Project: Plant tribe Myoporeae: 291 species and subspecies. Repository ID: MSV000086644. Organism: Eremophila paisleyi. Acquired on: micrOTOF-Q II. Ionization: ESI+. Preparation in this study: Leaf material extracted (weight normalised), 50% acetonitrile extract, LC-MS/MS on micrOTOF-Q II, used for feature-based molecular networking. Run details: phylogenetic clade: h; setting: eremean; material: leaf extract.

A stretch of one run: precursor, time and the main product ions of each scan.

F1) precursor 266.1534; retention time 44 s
(73.028,15)
(84.960,23)
(85.033,8)
(87.044,16)
(98.974,14)
(104.106,100)
(122.072,60)
(123.077,9)
(126.975,9)
(138.972,21)
(154.974,15)
(155.966,12)
(182.964,36)
(183.965,26)
(184.964,23)
(200.971,60)
(201.977,21)
(202.974,20)
(214.911,8)
(218.984,28)
(219.984,12)
(220.978,14)

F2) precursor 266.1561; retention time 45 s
(84.957,6)
(85.031,9)
(87.046,15)
(98.974,65)
(104.108,59)
(116.987,10)
(122.069,22)
(124.993,7)
(128.984,8)
(130.999,7)
(154.968,10)
(158.997,9)
(161.015,8)
(177.003,7)
(182.968,13)
(183.031,7)
(200.972,16)
(202.966,7)
(218.979,11)
(221.036,10)
(224.986,7)
(266.158,100)

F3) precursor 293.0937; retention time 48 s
(98.978,4)
(102.013,4)
(111.020,11)
(120.025,8)
(125.015,4)
(129.030,7)
(132.137,10)
(134.022,5)
(138.029,4)
(139.029,5)
(141.032,8)
(147.029,8)
(150.037,5)
(156.034,17)
(162.036,4)
(171.042,18)
(184.051,11)
(193.056,18)
(202.061,100)
(203.059,5)
(204.054,4)
(221.032,7)

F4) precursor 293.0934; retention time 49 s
(69.032,5)
(98.975,4)
(102.012,4)
(110.013,4)
(111.020,8)
(120.026,8)
(129.030,7)
(132.030,6)
(132.138,9)
(140.023,4)
(141.031,10)
(147.029,12)
(148.038,4)
(150.035,3)
(154.037,5)
(156.037,18)
(162.034,9)
(171.042,21)
(184.047,7)
(193.054,18)
(202.059,100)
(221.035,4)

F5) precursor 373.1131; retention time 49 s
(85.027,8)
(110.969,5)
(127.041,14)
(145.049,7)
(153.029,7)
(171.044,6)
(185.065,10)
(189.097,14)
(192.046,83)
(193.052,11)
(194.072,100)
(200.101,6)
(201.051,88)
(202.059,13)
(210.057,10)
(239.041,9)
(281.056,22)
(282.079,31)
(283.083,20)
(285.108,8)
(293.042,5)
(312.177,5)

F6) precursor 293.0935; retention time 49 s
(111.021,8)
(120.023,8)
(125.017,4)
(129.028,5)
(132.024,4)
(132.137,9)
(134.022,4)
(138.037,4)
(141.032,7)
(144.038,4)
(147.035,13)
(149.031,4)
(153.027,4)
(156.035,20)
(162.036,8)
(165.039,6)
(171.043,14)
(184.051,5)
(193.053,20)
(202.059,100)
(203.063,5)
(221.038,6)

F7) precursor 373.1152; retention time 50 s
(85.027,8)
(97.036,7)
(145.051,5)
(156.035,14)
(173.008,4)
(183.043,5)
(189.093,12)
(190.112,4)
(192.047,46)
(193.034,4)
(194.071,100)
(201.053,54)
(202.056,19)
(205.065,6)
(221.031,11)
(239.041,4)
(281.054,17)
(282.077,27)
(282.222,5)
(283.089,12)
(285.111,10)
(293.048,7)

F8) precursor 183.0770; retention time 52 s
(61.031,8)
(65.036,4)
(67.054,5)
(69.033,100)
(70.036,10)
(71.049,6)
(73.027,9)
(75.046,4)
(81.033,9)
(83.049,29)
(85.027,24)
(87.047,9)
(91.054,15)
(95.049,6)
(99.042,10)
(103.036,5)
(107.048,5)
(111.040,10)
(119.049,4)
(120.037,4)
(129.053,6)
(137.058,5)

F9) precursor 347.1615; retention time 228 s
(81.071,20)
(82.072,5)
(93.069,8)
(121.098,18)
(123.118,10)
(139.115,8)
(149.097,6)
(167.108,12)
(185.116,100)
(186.118,9)

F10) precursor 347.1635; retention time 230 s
(81.069,14)
(85.027,6)
(121.098,9)
(122.103,5)
(125.065,7)
(139.113,11)
(149.095,10)
(167.106,22)
(185.119,100)
(186.121,10)

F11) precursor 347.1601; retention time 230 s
(79.071,4)
(81.069,18)
(93.071,7)
(95.086,6)
(96.108,4)
(109.099,5)
(121.103,13)
(123.115,6)
(139.109,7)
(145.101,4)
(149.094,7)
(167.107,9)
(185.117,100)
(186.121,14)

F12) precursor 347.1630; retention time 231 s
(81.070,31)
(85.030,4)
(95.090,6)
(121.098,13)
(122.106,5)
(123.112,5)
(135.050,4)
(139.113,10)
(149.098,13)
(167.105,12)
(185.118,100)
(186.120,15)

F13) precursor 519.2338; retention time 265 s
(95.084,10)
(96.088,4)
(113.063,9)
(119.090,3)
(123.085,7)
(133.045,6)
(135.119,3)
(147.110,5)
(149.100,10)
(161.131,7)
(163.111,4)
(165.129,4)
(179.143,3)
(189.126,8)
(207.138,100)
(208.145,14)
(225.150,19)
(226.150,4)
(387.264,3)

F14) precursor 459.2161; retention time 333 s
(95.044,6)
(97.033,6)
(109.027,5)
(111.044,5)
(121.103,9)
(127.036,5)
(131.071,6)
(149.095,100)
(150.097,10)
(167.107,25)
(293.143,11)
(311.152,18)
(312.146,8)

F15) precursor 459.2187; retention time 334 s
(93.070,7)
(127.040,7)
(131.072,5)
(149.098,100)
(150.099,11)
(167.105,15)
(177.057,6)
(293.148,14)
(311.152,25)
(312.154,9)

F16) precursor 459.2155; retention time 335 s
(93.071,6)
(113.059,7)
(121.103,4)
(133.111,4)
(145.047,5)
(149.097,100)
(150.097,13)
(167.111,21)
(177.054,8)
(293.137,10)
(311.147,18)
(312.157,5)
(312.190,6)

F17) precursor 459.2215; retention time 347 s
(79.052,5)
(93.070,6)
(109.029,4)
(113.057,3)
(121.101,6)
(145.044,3)
(149.097,100)
(150.102,13)
(167.108,27)
(168.105,6)
(177.065,5)
(293.137,13)
(311.149,32)
(312.154,6)
(441.199,4)

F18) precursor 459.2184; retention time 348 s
(93.067,4)
(101.064,3)
(109.026,2)
(111.043,4)
(121.101,7)
(125.063,2)
(127.043,3)
(131.071,3)
(149.096,100)
(150.103,12)
(167.109,16)
(177.056,4)
(293.139,16)
(294.141,2)
(311.152,26)
(311.245,2)
(312.147,4)
(313.143,4)

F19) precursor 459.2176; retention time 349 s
(81.068,2)
(85.029,6)
(93.069,6)
(97.029,3)
(101.057,2)
(111.047,4)
(121.101,7)
(127.039,4)
(149.097,100)
(149.172,2)
(150.100,12)
(167.107,27)
(168.112,2)
(177.058,4)
(293.141,18)
(294.135,3)
(311.151,27)
(312.154,4)

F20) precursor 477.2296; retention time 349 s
(81.069,12)
(97.028,8)
(113.062,9)
(121.102,9)
(127.036,8)
(131.067,6)
(149.096,100)
(150.098,15)
(163.039,84)
(164.044,12)
(167.105,40)
(181.046,7)
(191.064,5)
(293.139,11)
(294.140,6)
(294.176,5)
(311.149,44)
(312.147,12)
(313.152,4)
(324.060,4)
(325.091,16)
(329.164,15)

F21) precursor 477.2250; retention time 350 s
(81.070,12)
(82.076,4)
(93.034,4)
(97.030,4)
(121.097,5)
(127.040,5)
(139.113,6)
(149.097,100)
(150.101,11)
(163.041,64)
(164.043,6)
(167.108,46)
(168.112,7)
(293.142,12)
(294.183,5)
(311.149,46)
(312.151,7)
(312.193,8)
(325.097,21)
(329.163,28)
(344.083,4)
(383.021,4)

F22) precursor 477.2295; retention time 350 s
(81.072,8)
(93.072,5)
(97.024,5)
(109.017,5)
(111.045,5)
(121.110,6)
(127.043,6)
(145.046,4)
(149.096,100)
(150.100,22)
(151.042,4)
(163.042,87)
(167.108,42)
(168.112,6)
(293.147,16)
(311.147,48)
(312.157,8)
(325.095,21)
(326.091,5)
(329.165,27)
(329.210,10)
(330.157,6)

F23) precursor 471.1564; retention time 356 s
(71.049,22)
(83.050,2)
(85.027,45)
(129.053,20)
(147.066,5)
(163.039,100)
(164.042,12)
(165.054,2)
(165.125,2)
(177.068,2)
(181.049,4)
(207.185,4)
(307.087,3)
(325.095,11)
(326.104,2)

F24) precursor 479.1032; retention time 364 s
(86.096,4)
(97.030,3)
(121.101,4)
(137.074,3)
(149.097,5)
(163.040,34)
(164.040,3)
(231.186,3)
(302.055,4)
(307.088,5)
(308.090,3)
(317.065,100)
(317.179,4)
(318.067,22)
(318.159,4)
(319.072,4)
(319.139,3)
(325.095,8)
(326.098,3)
(425.438,3)

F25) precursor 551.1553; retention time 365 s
(137.107,4)
(177.055,100)
(178.058,12)
(179.069,5)
(184.077,4)
(195.065,4)
(215.139,3)
(257.034,4)
(303.057,21)
(304.052,3)
(321.098,7)
(321.190,4)
(339.110,12)

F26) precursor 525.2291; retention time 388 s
(69.034,4)
(93.072,9)
(121.102,9)
(127.042,7)
(145.053,4)
(149.097,100)
(150.102,14)
(167.107,29)
(167.145,6)
(177.061,6)
(179.071,23)
(197.085,9)
(198.137,5)
(293.142,15)
(311.148,31)
(312.150,6)

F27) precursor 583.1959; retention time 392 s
(175.040,8)
(179.073,6)
(197.082,3)
(207.066,100)
(208.071,18)
(225.112,3)
(351.111,4)
(369.124,10)

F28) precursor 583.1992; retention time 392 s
(175.039,4)
(179.076,6)
(197.079,4)
(207.066,100)
(208.069,13)
(225.066,3)
(289.107,3)
(311.139,3)
(351.124,6)
(369.117,14)
(370.159,4)

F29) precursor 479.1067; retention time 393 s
(85.028,9)
(85.062,5)
(91.037,4)
(105.036,13)
(127.038,7)
(145.058,6)
(149.089,6)
(163.040,11)
(177.059,7)
(189.115,5)
(249.078,14)
(267.081,8)
(315.163,5)
(317.069,100)
(318.066,18)
(319.219,4)

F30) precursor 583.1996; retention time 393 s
(175.032,4)
(179.073,4)
(197.093,3)
(207.065,100)
(208.069,10)
(209.069,3)
(351.107,4)
(369.120,16)
(370.112,4)

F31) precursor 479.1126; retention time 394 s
(85.030,5)
(97.028,7)
(105.031,7)
(127.037,6)
(142.087,4)
(145.050,8)
(146.052,4)
(163.036,18)
(249.085,6)
(267.089,7)
(317.066,100)
(318.070,15)
(319.079,5)

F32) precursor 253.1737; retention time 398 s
(81.070,32)
(93.071,27)
(105.069,44)
(107.085,60)
(119.085,47)
(121.103,29)
(123.117,78)
(133.104,52)
(135.080,25)
(135.115,32)
(147.120,37)
(157.101,32)
(161.097,40)
(163.112,39)
(163.149,32)
(173.130,26)
(175.111,41)
(175.147,30)
(189.163,100)
(191.143,30)
(217.158,37)
(235.171,62)

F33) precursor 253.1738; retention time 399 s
(81.071,33)
(93.069,66)
(95.086,30)
(105.070,47)
(107.087,64)
(109.064,31)
(109.102,35)
(119.085,48)
(121.100,37)
(123.117,98)
(133.101,78)
(135.117,39)
(147.119,42)
(157.103,47)
(161.097,41)
(163.114,44)
(175.114,42)
(175.148,33)
(189.164,92)
(191.142,53)
(217.160,77)
(235.170,100)

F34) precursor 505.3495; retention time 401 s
(121.101,9)
(127.035,4)
(149.097,4)
(163.074,4)
(167.110,6)
(189.090,6)
(209.117,4)
(217.157,4)
(231.115,4)
(235.169,100)
(236.176,20)
(253.180,48)
(254.187,8)
(279.129,4)
(311.152,5)
(343.120,4)
(343.225,4)

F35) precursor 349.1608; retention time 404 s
(69.033,7)
(79.055,17)
(81.070,43)
(91.054,22)
(91.111,5)
(93.072,27)
(95.050,10)
(107.046,10)
(109.065,14)
(111.042,6)
(119.049,32)
(121.031,6)
(121.101,21)
(123.049,7)
(131.086,9)
(135.042,7)
(137.059,14)
(147.044,11)
(149.096,100)
(165.056,21)
(167.105,7)
(183.066,6)

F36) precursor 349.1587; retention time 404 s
(79.055,23)
(80.060,5)
(81.033,5)
(81.070,31)
(91.055,27)
(93.071,29)
(95.049,14)
(97.031,6)
(107.049,12)
(109.064,12)
(111.044,5)
(119.048,30)
(121.102,32)
(122.106,5)
(137.060,18)
(138.067,5)
(147.047,9)
(149.096,100)
(150.100,13)
(165.055,17)
(167.110,11)
(183.065,8)

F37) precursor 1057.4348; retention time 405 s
(147.045,4)
(149.095,9)
(165.055,13)
(167.108,6)
(183.066,100)
(184.068,6)
(313.148,6)
(331.155,36)
(332.158,7)
(349.165,81)
(350.169,13)
(367.178,45)
(368.184,9)
(475.200,5)
(493.206,17)
(494.211,4)
(511.219,11)
(512.223,5)
(513.218,4)
(529.226,9)
(530.235,4)
(841.347,5)

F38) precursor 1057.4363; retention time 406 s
(147.047,4)
(149.096,12)
(165.056,18)
(167.107,9)
(183.066,95)
(184.069,12)
(311.152,3)
(313.146,7)
(331.153,47)
(332.156,11)
(349.166,100)
(350.167,21)
(351.172,4)
(367.177,56)
(368.181,9)
(475.195,9)
(493.207,12)
(494.208,3)
(511.222,12)
(512.224,4)
(529.232,11)
(530.231,4)

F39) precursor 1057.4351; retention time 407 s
(149.096,12)
(165.056,23)
(167.110,7)
(183.066,100)
(184.069,12)
(309.102,4)
(311.149,3)
(313.150,8)
(327.108,3)
(331.155,51)
(332.161,9)
(349.165,100)
(350.171,16)
(367.176,56)
(368.183,9)
(475.193,7)
(493.206,17)
(494.229,4)
(511.218,11)
(529.230,9)
(530.229,6)
(841.354,4)

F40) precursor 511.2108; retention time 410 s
(77.044,6)
(79.054,7)
(81.033,6)
(81.069,28)
(91.054,8)
(93.069,10)
(107.048,11)
(119.050,14)
(121.114,6)
(127.041,9)
(137.055,11)
(145.059,7)
(147.042,11)
(149.096,100)
(150.096,11)
(165.055,44)
(177.056,18)
(235.106,6)
(313.150,6)
(327.121,6)
(331.150,14)
(349.164,16)

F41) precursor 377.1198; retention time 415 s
(117.033,3)
(137.058,2)
(145.030,17)
(146.031,3)
(165.054,2)
(177.055,100)
(178.059,11)

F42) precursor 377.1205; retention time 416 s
(117.035,3)
(145.029,18)
(165.054,2)
(177.055,100)
(178.061,11)

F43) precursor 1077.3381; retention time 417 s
(165.055,7)
(177.054,100)
(178.059,10)
(183.065,14)
(184.068,3)
(195.060,3)
(339.113,3)
(341.092,4)
(359.115,11)
(359.165,5)
(360.091,3)
(360.130,3)
(377.129,22)
(378.125,7)
(521.166,5)
(523.244,2)
(539.174,4)
(540.176,2)

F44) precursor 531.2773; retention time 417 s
(85.061,4)
(87.056,9)
(107.086,5)
(109.099,9)
(115.038,12)
(123.118,6)
(127.038,5)
(133.049,17)
(137.097,5)
(149.096,9)
(219.175,100)
(220.180,20)
(239.153,6)
(300.091,5)
(318.101,4)
(351.223,7)

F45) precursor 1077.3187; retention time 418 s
(165.064,3)
(177.055,100)
(178.057,10)
(183.062,17)
(195.070,2)
(339.108,3)
(341.128,4)
(359.111,13)
(360.110,4)
(377.124,30)
(378.126,4)
(521.157,5)
(522.177,3)
(535.149,2)
(539.171,3)
(540.171,2)
(1075.483,2)

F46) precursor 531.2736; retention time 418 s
(81.071,4)
(85.025,3)
(87.042,5)
(95.086,7)
(97.031,3)
(109.099,5)
(115.044,7)
(133.051,15)
(135.031,3)
(135.112,7)
(137.095,8)
(138.089,3)
(149.100,4)
(162.095,3)
(167.099,3)
(201.168,8)
(219.176,100)
(220.176,17)
(221.190,4)
(231.131,4)
(333.209,3)
(399.231,4)

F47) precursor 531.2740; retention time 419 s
(85.029,4)
(87.045,7)
(97.027,8)
(107.085,5)
(109.103,7)
(115.045,10)
(133.051,23)
(134.052,4)
(135.120,4)
(137.097,10)
(139.114,3)
(145.104,4)
(149.094,6)
(167.092,3)
(201.169,3)
(203.204,4)
(219.174,100)
(220.177,26)
(311.148,3)

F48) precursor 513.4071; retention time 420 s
(147.115,9)
(149.094,15)
(192.104,5)
(203.179,100)
(204.181,16)
(221.190,75)
(222.196,14)

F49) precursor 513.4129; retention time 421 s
(127.084,4)
(147.115,6)
(203.180,100)
(204.182,19)
(205.189,4)
(221.192,79)
(222.193,12)
(333.201,4)

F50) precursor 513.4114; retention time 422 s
(147.120,9)
(149.099,5)
(153.102,3)
(175.146,4)
(203.182,79)
(204.189,12)
(221.189,100)
(222.191,16)
(239.204,5)
(332.171,3)

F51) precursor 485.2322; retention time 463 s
(71.049,7)
(75.049,7)
(85.028,9)
(93.072,8)
(105.017,5)
(107.084,5)
(109.101,10)
(129.055,5)
(135.082,6)
(135.117,16)
(137.064,5)
(145.045,7)
(149.096,10)
(163.113,8)
(177.054,39)
(177.170,6)
(201.165,9)
(219.103,5)
(219.175,100)
(220.173,10)
(220.207,7)
(231.065,7)

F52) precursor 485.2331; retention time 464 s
(85.029,11)
(105.023,6)
(109.104,15)
(123.083,7)
(123.118,7)
(127.039,7)
(129.060,6)
(133.097,7)
(135.120,17)
(137.140,7)
(149.097,6)
(161.131,7)
(163.107,10)
(177.056,26)
(177.158,7)
(178.055,6)
(195.069,6)
(201.162,14)
(219.173,100)
(219.278,6)
(220.181,19)
(221.184,9)

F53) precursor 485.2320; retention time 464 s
(85.028,22)
(85.063,6)
(99.089,6)
(109.102,14)
(111.077,11)
(119.087,6)
(121.096,7)
(127.041,8)
(135.080,7)
(135.117,17)
(147.078,8)
(151.125,6)
(161.094,6)
(163.106,12)
(177.052,31)
(177.159,6)
(178.060,6)
(201.160,16)
(219.175,100)
(220.182,12)
(238.181,6)
(249.059,6)

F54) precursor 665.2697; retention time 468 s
(85.064,4)
(97.029,21)
(147.045,26)
(167.035,39)
(177.059,7)
(189.170,4)
(207.135,24)
(208.156,5)
(211.156,4)
(215.074,10)
(243.075,5)
(261.074,100)
(261.159,4)
(262.077,11)
(279.088,17)
(280.085,8)

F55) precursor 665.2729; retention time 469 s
(97.029,21)
(125.024,5)
(147.045,35)
(147.112,4)
(167.033,26)
(168.035,4)
(177.058,12)
(187.082,4)
(189.134,6)
(207.137,18)
(215.077,6)
(225.149,6)
(261.075,100)
(262.078,29)
(279.086,17)
(280.103,4)
(321.102,4)

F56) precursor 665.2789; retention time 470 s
(97.028,31)
(147.045,22)
(167.037,21)
(170.048,5)
(177.054,10)
(189.129,6)
(207.136,19)
(208.143,7)
(215.062,7)
(261.076,100)
(262.079,11)
(279.089,14)
(279.260,5)

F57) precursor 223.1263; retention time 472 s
(69.032,7)
(69.070,6)
(81.070,9)
(91.055,8)
(93.070,6)
(105.068,10)
(107.086,7)
(109.065,14)
(117.070,9)
(119.086,8)
(121.100,7)
(129.071,6)
(131.084,14)
(135.079,9)
(135.119,25)
(144.093,7)
(145.102,13)
(159.118,100)
(160.122,11)
(169.100,8)
(177.127,49)
(187.114,20)

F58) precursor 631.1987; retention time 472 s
(81.072,34)
(93.072,4)
(121.100,13)
(128.040,4)
(139.112,12)
(145.049,9)
(149.097,100)
(149.161,4)
(150.101,10)
(167.107,73)
(168.114,6)
(168.134,7)
(229.153,5)
(293.140,23)
(303.052,74)
(304.054,20)
(305.054,4)
(311.148,33)
(312.151,9)
(329.160,34)
(330.173,15)
(604.903,5)

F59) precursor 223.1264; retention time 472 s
(67.056,7)
(69.031,6)
(81.070,12)
(93.069,12)
(105.071,5)
(107.086,13)
(109.064,5)
(117.071,11)
(119.085,9)
(123.080,11)
(131.086,14)
(133.102,7)
(135.083,14)
(135.116,19)
(144.093,8)
(145.103,6)
(159.118,100)
(160.121,12)
(169.100,8)
(177.128,75)
(178.128,12)
(187.112,15)

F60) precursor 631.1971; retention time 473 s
(81.069,34)
(82.072,3)
(111.042,4)
(121.102,15)
(127.037,4)
(139.112,6)
(145.047,4)
(149.097,100)
(150.098,9)
(167.109,65)
(168.114,9)
(237.079,2)
(238.079,3)
(247.184,3)
(293.140,17)
(303.051,87)
(304.055,13)
(305.048,3)
(311.153,23)
(312.158,6)
(329.157,33)
(330.167,9)

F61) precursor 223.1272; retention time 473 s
(69.034,5)
(81.071,12)
(91.055,6)
(93.069,6)
(105.071,6)
(107.086,14)
(109.065,13)
(117.066,10)
(119.086,9)
(123.081,9)
(131.086,9)
(135.086,6)
(135.117,24)
(144.094,12)
(145.102,14)
(159.119,100)
(160.122,9)
(169.098,9)
(177.127,58)
(178.130,8)
(187.112,21)
(205.133,5)

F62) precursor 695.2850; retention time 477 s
(97.029,33)
(125.059,3)
(167.034,64)
(167.122,3)
(168.040,7)
(177.053,77)
(178.060,5)
(189.115,5)
(207.139,17)
(208.160,5)
(225.172,3)
(245.086,8)
(273.083,4)
(291.087,100)
(292.086,11)
(309.095,30)
(309.194,4)
(310.095,5)
(339.103,3)
(371.210,3)
(555.372,3)

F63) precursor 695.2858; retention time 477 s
(97.030,31)
(98.042,2)
(142.040,3)
(149.103,3)
(167.035,69)
(168.036,10)
(177.055,84)
(178.057,5)
(207.140,23)
(208.142,4)
(225.147,4)
(245.081,9)
(263.096,5)
(273.075,6)
(291.087,100)
(292.089,18)
(309.097,35)
(310.100,10)
(310.151,3)
(339.123,4)
